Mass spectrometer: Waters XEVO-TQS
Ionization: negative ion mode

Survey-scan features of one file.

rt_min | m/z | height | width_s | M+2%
4.69 | 58.563 | 2.0e7 | 14 | -
4.69 | 58.499 | 1.5e7 | 14 | -
4.72 | 59.011 | 2.6e7 | 14 | -
4.72 | 59.075 | 2.5e7 | 14 | -
4.72 | 58.883 | 2.5e7 | 14 | -
4.72 | 59.203 | 2.3e7 | 16 | -
4.72 | 59.267 | 2.1e7 | 16 | -
4.72 | 135.223 | 1.6e7 | 16 | -
4.72 | 59.331 | 1.6e7 | 14 | -
4.72 | 133.237 | 1.5e7 | 16 | -
4.76 | 230.704 | 1.9e7 | 96 | -
5.00 | 59.267 | 1.9e7 | 14 | -
5.00 | 59.203 | 1.7e7 | 16 | -
5.03 | 58.755 | 2.4e7 | 14 | -
5.03 | 58.947 | 2.2e7 | 14 | -
5.03 | 58.883 | 2.2e7 | 14 | -
5.03 | 58.691 | 2.1e7 | 14 | -
5.03 | 233.137 | 2.1e7 | 86 | -
5.03 | 233.201 | 1.8e7 | 39 | -
5.03 | 58.627 | 1.8e7 | 14 | -
5.03 | 135.223 | 1.7e7 | 14 | -
5.06 | 133.173 | 2.2e7 | 16 | -
5.37 | 132.725 | 2.4e7 | 18 | -
5.37 | 133.237 | 1.6e7 | 16 | -
5.37 | 134.390 | 1.6e7 | 104 | -
5.40 | 132.981 | 2.7e7 | 41 | -
5.44 | 59.011 | 2.6e7 | 14 | -
5.44 | 58.883 | 2.3e7 | 14 | -
5.44 | 58.947 | 2.3e7 | 16 | -
5.44 | 58.691 | 2.2e7 | 14 | -
5.44 | 59.267 | 1.5e7 | 14 | -
5.44 | 58.563 | 1.5e7 | 14 | -
5.47 | 134.646 | 2.7e7 | 86 | -
5.47 | 59.139 | 2.7e7 | 14 | -
5.47 | 59.203 | 2.4e7 | 14 | -
5.47 | 58.755 | 2.3e7 | 14 | -
5.47 | 58.627 | 2.3e7 | 14 | -
5.47 | 59.075 | 2.1e7 | 14 | -
5.71 | 132.789 | 2.7e7 | 18 | -
5.74 | 58.883 | 1.9e7 | 16 | -
5.74 | 59.075 | 1.9e7 | 12 | -
5.74 | 58.947 | 1.8e7 | 16 | -
5.74 | 59.011 | 1.7e7 | 16 | -
5.78 | 134.774 | 2.6e7 | 104 | -
5.78 | 58.755 | 2.1e7 | 14 | -
5.78 | 58.819 | 2.0e7 | 12 | -
5.78 | 59.139 | 1.7e7 | 14 | -
5.81 | 134.838 | 2.8e7 | 84 | -
5.81 | 132.917 | 2.6e7 | 18 | -
5.81 | 135.031 | 2.6e7 | 18 | -
5.81 | 134.967 | 2.5e7 | 59 | -
5.81 | 58.691 | 1.7e7 | 14 | -
5.81 | 58.627 | 1.6e7 | 12 | -
5.81 | 59.203 | 1.5e7 | 14 | -
5.85 | 132.469 | 2.0e7 | 20 | -
6.12 | 132.661 | 2.3e7 | 37 | -
6.12 | 58.819 | 1.8e7 | 12 | -
6.12 | 58.947 | 1.7e7 | 14 | -
6.12 | 133.237 | 1.6e7 | 14 | -
6.12 | 59.075 | 1.5e7 | 14 | -
6.12 | 58.883 | 1.5e7 | 14 | -
6.12 | 58.755 | 1.5e7 | 14 | -
6.12 | 58.691 | 1.5e7 | 14 | -
6.15 | 132.597 | 2.4e7 | 18 | -
6.15 | 59.011 | 1.5e7 | 12 | -
6.19 | 133.109 | 2.6e7 | 16 | -
6.19 | 133.045 | 2.4e7 | 41 | -
6.19 | 297.235 | 1.8e7 | 10 | -
6.19 | 297.107 | 1.8e7 | 10 | -
6.19 | 296.915 | 1.7e7 | 10 | -
6.19 | 135.287 | 1.6e7 | 14 | -
6.19 | 297.299 | 1.6e7 | 10 | -
6.19 | 297.363 | 1.6e7 | 12 | -
6.42 | 311.002 | 5.0e7 | 12 | -
6.42 | 311.066 | 5.0e7 | 12 | -
6.42 | 310.874 | 4.9e7 | 10 | -
6.42 | 311.194 | 4.8e7 | 12 | -
6.42 | 311.130 | 4.7e7 | 10 | -
6.42 | 311.258 | 4.7e7 | 12 | -
6.42 | 310.810 | 4.4e7 | 12 | -
6.42 | 311.386 | 4.3e7 | 12 | -
6.42 | 310.938 | 4.2e7 | 12 | -
6.42 | 311.322 | 4.1e7 | 12 | -
6.42 | 310.746 | 3.8e7 | 12 | -
6.42 | 311.515 | 3.3e7 | 12 | -
6.42 | 311.450 | 3.1e7 | 12 | -
6.42 | 310.682 | 2.6e7 | 12 | -
6.42 | 310.618 | 1.5e7 | 12 | -
6.46 | 311.643 | 2.1e7 | 12 | -
6.46 | 311.707 | 1.5e7 | 12 | -
6.49 | 134.902 | 2.9e7 | 57 | -
6.49 | 135.095 | 2.7e7 | 12 | -
6.49 | 134.582 | 2.6e7 | 16 | -
6.49 | 311.579 | 2.5e7 | 12 | -
6.49 | 132.533 | 2.1e7 | 39 | -
6.49 | 58.755 | 1.7e7 | 12 | -
6.49 | 311.771 | 1.7e7 | 12 | -
6.53 | 135.159 | 2.6e7 | 12 | -
6.53 | 134.518 | 2.4e7 | 14 | -
6.53 | 135.223 | 1.9e7 | 12 | -
